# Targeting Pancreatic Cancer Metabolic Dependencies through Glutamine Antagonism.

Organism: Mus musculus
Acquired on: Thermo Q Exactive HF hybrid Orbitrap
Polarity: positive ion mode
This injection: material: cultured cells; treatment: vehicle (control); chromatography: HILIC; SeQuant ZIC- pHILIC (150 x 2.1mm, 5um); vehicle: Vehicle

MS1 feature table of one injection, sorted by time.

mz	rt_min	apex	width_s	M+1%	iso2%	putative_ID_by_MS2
367.139	12.07	5.9e6	17	8	1	C10H29N2O8P2+
76.040	12.07	1.8e6	12	-	-
395.160	12.07	1.8e6	24	11	4
184.028	12.07	8.5e5	18	6	-
427.105	12.07	4.8e5	17	11	-
79.044	12.07	2.9e5	11	-	-
118.061	12.09	7.3e6	14	2	-
185.071	12.09	5.6e5	25	-	-
329.148	12.09	2.6e5	11	-	-
184.073	12.12	2.4e8	29	6	1	C5H15NO4P+
86.097	12.12	1.1e6	29	-	-
216.063	12.12	6.5e5	13	-	-
134.045	12.14	2.4e6	11	3	-
125.000	12.14	1.7e6	27	-	-
139.055	12.14	1.2e6	11	-	-
262.050	12.18	1.1e7	40	-	-
184.118	12.18	8.9e5	15	-	-
88.040	12.18	8.0e5	14	-	-
92.047	12.18	3.9e5	14	-	-
263.049	12.18	2.5e5	40	-	-
213.098	12.20	4.1e6	40	-	-
560.078	12.20	1.8e6	14	14	3	C15H24N5O14P2+
309.128	12.20	3.8e5	12	-	-
106.050	12.23	4.0e6	13	2	-
110.057	12.23	1.9e6	13	-	-
263.054	12.25	2.7e5	39	-	-
489.113	12.31	3.4e5	14	15	-
184.119	12.33	5.4e5	23	-	-
159.076	12.33	3.2e5	12	-	-
176.103	12.33	2.8e5	12	-	-
399.144	12.38	2.5e6	17	11	3
271.103	12.38	3.3e5	13	13	-
246.156	12.40	2.9e5	14	9	-
184.028	12.46	3.9e5	12	-	-
245.113	12.49	2.9e6	15	-	-
315.058	12.49	5.3e5	13	-	-
184.119	12.51	3.4e5	11	-	-
212.044	12.53	2.1e6	12	-	-
184.029	12.53	3.1e5	9	-	-
204.087	12.55	6.7e5	17	-	-
608.087	12.55	4.5e5	17	-	-
138.055	12.55	3.4e5	19	-	-
260.052	12.58	2.9e5	13	-	-
112.051	12.62	6.1e5	24	-	-
196.039	12.65	4.8e6	16	2	3
192.032	12.65	4.1e6	17	4	3
146.027	12.65	1.8e6	14	3	3
150.034	12.65	1.8e6	14	-	-
428.035	12.65	5.5e5	21	-	-
324.058	12.65	3.6e5	13	6	-
171.005	12.71	2.5e5	13	-	-
98.985	12.73	1.7e6	15	-	-
192.987	12.75	4.2e5	12	-	-
276.118	12.77	3.6e5	14	8	-
231.097	12.82	1.6e6	13	7	-
187.071	12.88	2.8e5	13	-	-
234.077	12.97	3.0e6	23	4	2
253.008	12.99	6.9e5	15	-	-
250.051	12.99	5.7e5	16	-	-
330.072	12.99	3.7e5	22	7	4
97.029	13.08	4.0e5	16	6	-
357.055	13.19	2.5e6	11	6	1	C9H19NaO11P+
948.463	13.19	2.8e5	38	12	-
335.073	13.22	1.3e7	12	9	1	C9H20O11P+
213.098	13.22	3.9e6	20	-	-
109.029	13.31	6.9e5	13	3	-
256.927	13.46	2.7e5	29	-	-
243.026	13.50	5.9e5	13	4	-
203.052	13.54	3.6e5	14	5	-
146.980	13.76	2.8e6	812	3	-
405.009	13.78	1.4e6	15	6	2
422.035	13.78	2.7e5	19	9	-
213.098	13.80	3.7e6	42	-	-
395.024	14.08	3.2e5	17	7	-
176.038	14.14	2.5e5	13	-	-
127.039	14.18	9.7e5	14	3	-
225.016	14.18	6.1e5	12	5	-
283.019	14.20	1.1e6	14	4	-
98.985	14.20	6.2e5	17	-	-
207.005	14.20	3.1e5	14	6	-
243.026	14.20	2.9e5	13	6	-
261.037	14.20	2.6e5	14	-	-
277.103	14.27	1.4e6	12	7	-
427.094	14.27	2.7e5	14	12	7
242.642	14.33	7.0e5	17	17	-
213.098	14.44	2.7e6	11	-	-
142.948	14.46	2.9e5	28	-	-
104.126	14.62	2.9e5	7	-	-
104.088	14.64	3.9e5	6	-	-
104.088	14.66	3.6e5	6	-	-
104.088	14.70	4.1e5	8	-	-
105.104	14.75	5.0e5	9	7	-
104.088	14.77	7.8e5	6	8	-
213.098	14.81	2.8e6	38	-	-
104.088	14.81	8.3e5	8	8	-
307.584	14.81	3.3e5	18	-	-
104.146	14.81	2.5e5	9	-	-
635.139	14.83	4.4e5	18	26	-
104.107	14.85	2.0e8	24	7	-
307.082	14.85	2.0e6	15	-	-
613.158	14.87	3.2e6	15	21	5
105.104	14.87	6.3e5	15	6	-
104.089	14.91	7.1e5	9	-	-
234.077	14.94	1.3e6	67	-	-
104.127	14.94	6.3e5	5	-	-
277.102	14.94	2.6e5	14	13	-
104.088	14.98	6.2e5	10	-	-
104.127	14.98	4.5e5	4	-	-
104.126	15.04	5.8e5	10	-	-
263.087	15.08	2.8e5	14	11	-
249.071	15.13	2.6e5	14	-	-
188.115	15.15	1.8e6	14	-	-
375.223	15.15	3.3e5	14	-	-
213.098	15.30	2.7e6	8	-	-
213.098	15.41	2.8e6	23	-	-
176.961	15.41	4.9e5	21	-	-
142.939	15.52	4.1e5	22	-	-
213.098	16.01	1.9e6	16	-	-
215.016	16.01	3.4e5	33	6	-
213.098	16.18	1.9e6	22	-	-
203.150	16.29	3.3e6	23	6	-
142.948	16.42	4.3e5	214	-	-
235.913	16.46	3.0e5	140	-	-
104.071	16.57	2.6e5	233	-	-
213.098	16.68	1.8e6	13	-	-
341.002	16.72	3.5e5	24	5	-
213.098	16.81	2.0e6	8	-	-
233.915	16.86	3.3e5	146	-	-
189.160	17.10	5.5e5	19	6	-
213.098	17.35	1.5e6	32	-	-
86.097	17.54	3.2e7	37	0	-
87.100	17.56	2.1e6	35	2	-
116.071	17.83	1.9e6	31	-	-
133.097	17.83	1.9e6	28	3	-
213.098	17.85	1.3e6	7	-	-
115.087	17.85	4.7e5	27	-	-
213.098	17.94	1.3e6	5	-	-
189.134	18.05	2.7e5	23	5	-
246.181	18.20	1.4e6	23	6	-
213.098	18.23	1.5e6	16	-	-
161.128	18.32	3.2e5	26	4	-
123.055	18.32	2.6e5	51	5	-
213.098	18.34	1.5e6	8	-	-
213.098	18.46	1.5e6	9	-	-
234.077	18.79	3.7e6	187	5	3
250.051	18.79	1.1e6	70	4	-
84.081	19.27	1.9e6	28	4	-
191.077	19.27	2.8e5	22	-	-
147.113	19.29	7.7e6	28	5	-
130.086	19.29	5.0e6	28	5	-
358.200	19.29	5.8e5	21	10	-
169.095	19.33	5.1e5	25	3	-
155.127	19.35	5.9e6	28	-	-
137.103	19.35	3.5e6	28	-	-
90.095	19.35	1.6e6	28	-	-
177.109	19.35	3.7e5	24	-	-
213.098	19.37	2.1e6	54	-	-
366.214	19.37	3.8e5	22	6	-
114.092	19.73	4.5e5	760	-	-
158.092	20.20	3.2e5	31	6	-
116.071	20.20	2.5e5	34	-	-
175.119	20.26	3.2e7	35	7	-
184.130	20.26	4.3e5	31	-	-
176.116	20.26	3.7e5	34	7	-
396.214	20.28	3.9e5	26	-	-
386.205	20.28	3.4e5	26	-	-
130.097	20.28	2.6e5	31	-	-
185.127	20.35	3.6e7	34	0	-
213.098	20.35	1.9e6	35	-	-
184.124	20.35	1.5e6	34	-	-
138.105	20.35	2.6e5	30	-	-
213.098	20.52	1.8e6	8	-	-
213.098	20.63	1.8e6	16	-	-
213.098	21.21	1.5e6	10	-	-
213.098	21.44	1.6e6	23	-	-
213.098	21.89	1.6e6	18	-	-
213.098	22.30	1.6e6	29	-	-
213.098	22.44	1.6e6	5	-	-
213.098	22.76	1.7e6	27	-	-
250.051	22.96	1.2e6	208	-	-
213.098	23.34	1.6e6	5	-	-
213.098	23.44	1.7e6	7	-	-
213.098	23.87	1.5e6	12	-	-
164.930	23.87	3.0e5	290	-	-
213.098	24.12	1.5e6	21	-	-
128.926	24.54	2.9e5	8	-	-
166.975	24.59	1.3e6	51	-	-
234.077	24.62	4.2e6	275	-	-
212.032	24.62	3.1e6	43	-	-
128.979	24.62	5.5e5	7	-	-
256.058	24.62	2.7e5	44	-	-
296.051	24.65	3.0e5	45	-	-
121.936	24.68	2.7e5	11	-	-
78.035	24.71	2.9e5	7	-	-
128.980	24.74	1.4e6	10	-	-
121.911	24.74	3.5e5	13	-	-
78.034	24.74	2.8e5	9	-	-
121.933	24.74	2.5e5	11	-	-
446.845	24.78	1.3e7	21	3	-
296.917	24.78	2.0e6	25	-	-
486.863	24.78	2.0e6	23	6	-
508.845	24.78	1.8e6	21	-	-
252.928	24.78	1.6e6	25	-	-
464.881	24.78	1.0e6	25	8	-
358.891	24.78	8.3e5	24	-	-
698.765	24.78	7.1e5	20	11	9
526.881	24.78	4.7e5	22	9	-
720.772	24.78	4.4e5	17	-	-
800.809	24.78	4.4e5	20	-	-
782.773	24.78	3.7e5	17	-	-
884.792	24.78	3.4e5	18	-	-
121.890	24.78	3.3e5	19	-	-
129.007	24.78	3.1e5	15	-	-
625.786	24.78	3.1e5	18	-	-
78.012	24.78	3.0e5	8	-	-
665.818	24.78	2.9e5	15	-	-
561.827	24.78	2.8e5	18	-	-
526.830	24.78	2.6e5	20	-	-
128.953	24.81	2.6e8	31	1	1
234.917	24.81	6.3e7	30	-	-
274.910	24.81	6.0e7	27	2	1
340.881	24.81	3.3e7	25	2	1
380.874	24.81	2.0e7	24	2	1
486.838	24.81	7.5e6	20	3	2
318.899	24.81	6.5e6	25	3	2
314.902	24.81	5.3e6	24	2	1
552.809	24.81	5.0e6	20	-	-
424.863	24.81	4.6e6	23	4	2
402.881	24.81	4.6e6	24	4	2
420.866	24.81	2.1e6	23	5	-
592.801	24.81	2.1e6	21	-	-
658.772	24.81	2.0e6	20	6	-
354.894	24.81	1.8e6	23	-	-
530.827	24.81	1.6e6	21	7	3
570.845	24.81	1.5e6	23	8	4
592.827	24.81	1.3e6	21	8	-
614.809	24.81	1.1e6	21	-	-
676.809	24.81	9.8e5	18	10	6
654.827	24.81	9.7e5	21	-	-
636.790	24.81	9.6e5	20	7	8
548.863	24.81	8.6e5	21	8	-
764.736	24.81	8.0e5	20	10	-
632.845	24.81	7.4e5	23	-	-
698.791	24.81	6.9e5	20	11	-
716.827	24.81	5.7e5	21	9	-
466.841	24.81	4.9e5	17	-	-
541.817	24.81	4.7e5	17	-	-
822.792	24.81	4.6e5	18	14	-
605.790	24.81	4.5e5	17	-	-
906.774	24.81	3.9e5	18	13	-
581.835	24.81	3.3e5	19	-	-
78.035	24.81	3.2e5	8	-	-
413.859	24.81	3.2e5	19	-	-
760.792	24.81	3.1e5	17	14	-
742.754	24.81	3.0e5	17	-	-
612.837	24.81	2.9e5	17	-	-
711.754	24.81	2.8e5	15	-	-
550.836	24.81	2.8e5	13	-	-
466.854	24.81	2.7e5	17	-	-
78.024	24.81	2.6e5	8	-	-
497.854	24.81	2.6e5	15	-	-
594.800	24.81	2.6e5	15	-	-
78.013	24.81	2.5e5	13	-	-
208.938	24.84	6.8e6	30	-	-
128.926	24.84	1.2e6	9	-	-
128.979	24.84	9.1e5	11	-	-
121.891	24.84	3.2e5	9	-	-
393.863	24.84	3.1e5	18	-	-
804.755	24.84	3.1e5	18	-	-
78.013	24.84	2.8e5	18	-	-
78.036	24.84	2.6e5	9	-	-
168.946	24.87	2.3e7	31	-	-
380.898	24.87	6.0e5	28	-	-
236.921	24.87	5.7e5	27	-	-
499.826	24.87	5.6e5	16	-	-
738.809	24.87	4.9e5	21	22	-
121.912	24.87	4.5e5	21	-	-
212.935	24.87	4.2e5	27	-	-
121.934	24.87	3.5e5	11	-	-
435.854	24.87	3.4e5	21	-	-
128.901	24.87	3.3e5	22	-	-
78.012	24.87	3.2e5	11	-	-
235.921	24.90	1.2e6	28	-	-
252.025	24.90	4.4e5	42	-	-
121.914	24.90	3.8e5	9	-	-
519.836	24.90	3.6e5	18	-	-
121.892	24.90	2.6e5	9	-	-
553.812	24.90	2.5e5	21	49	-
78.024	24.90	2.5e5	13	-	-
121.891	24.93	2.7e5	10	-	-
128.980	24.96	9.2e5	11	-	-
128.927	24.96	8.1e5	13	-	-
121.933	24.96	2.7e5	7	-	-
128.927	24.98	1.1e6	11	-	-
121.914	25.02	2.7e5	5	-	-
128.927	25.12	3.9e5	9	-	-
128.928	25.15	3.4e5	10	-	-
128.980	25.15	2.8e5	9	-	-
128.926	25.19	2.9e5	7	-	-
213.098	25.40	1.1e6	18	-	-
250.891	25.71	3.1e5	11	-	-
144.928	25.73	1.8e6	15	0	5
213.098	25.78	1.3e6	23	-	-
162.899	25.85	2.7e5	41	-	-
160.901	25.87	2.1e6	46	-	-
251.054	25.99	3.3e5	53	-	-
298.813	25.99	2.8e5	28	-	-
243.980	26.01	8.0e5	28	-	-
94.930	26.06	1.6e6	26	-	-
176.875	26.08	3.1e6	28	-	-
178.873	26.08	6.6e5	26	-	-
198.923	26.08	4.2e5	25	-	-
250.051	26.10	5.2e6	65	-	-
252.048	26.15	3.9e5	47	-	-
213.098	26.38	1.4e6	36	-	-
144.927	26.47	1.4e6	33	-	-
213.098	26.49	1.5e6	10	-	-
213.098	26.65	1.6e6	8	-	-
213.098	27.41	1.8e6	44	-	-
213.098	28.12	1.8e6	70	-	-
213.098	28.65	1.8e6	5	-	-
213.098	29.04	2.0e6	15	-	-
213.098	29.27	2.1e6	21	-	-
213.098	29.88	2.1e6	33	-	-
